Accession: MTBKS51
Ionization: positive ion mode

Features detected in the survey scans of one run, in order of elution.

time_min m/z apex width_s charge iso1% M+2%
14.64 584.464 5.6e1 11 - - -
14.64 529.411 4.9e1 5 - - -
14.65 367.617 7.4e1 11 - - -
14.65 462.390 6.2e1 10 - - -
14.65 530.450 5.4e1 8 - - -
14.65 697.321 5.2e1 5 - - -
14.65 464.412 1.1e2 35 - - -
14.65 453.413 5.5e1 5 - - -
14.65 548.491 5.5e1 4 - - -
14.66 438.385 1.3e2 35 - - -
14.66 534.486 6.1e1 18 - - -
14.66 782.229 5.3e1 10 - - -
14.66 485.367 5.0e1 15 - - -
14.66 481.447 4.7e1 3 - - -
14.67 721.358 1.4e2 9 1 51 -
14.67 524.502 6.0e1 12 - - -
14.67 496.467 5.9e1 4 - - -
14.67 389.131 4.9e1 8 - - -
14.68 186.980 7.6e1 9 - - -
14.68 659.263 6.2e1 5 - - -
14.69 570.440 1.1e2 10 1 50 -
14.69 656.299 6.4e1 5 - - -
14.69 580.567 4.8e1 5 - - -
14.69 505.445 4.8e1 6 - - -
14.70 522.486 8.0e1 5 - - -
14.70 615.467 6.7e1 8 - - -
14.70 284.906 5.3e1 13 - - -
14.71 738.380 1.2e2 4 - - -
14.71 223.986 8.9e1 31 - - -
14.71 725.349 5.4e1 12 - - -
14.71 521.462 4.6e1 6 - - -
14.73 552.526 7.7e1 10 - - -
14.73 559.380 4.9e1 7 - - -
14.73 544.469 4.7e1 11 - - -
14.74 542.421 7.6e1 5 - - -
14.74 442.423 7.3e1 11 - - -
14.74 186.977 7.1e1 5 - - -
14.74 465.403 6.4e1 4 - - -
14.74 469.445 5.5e1 5 - - -
14.74 495.459 4.9e1 5 - - -
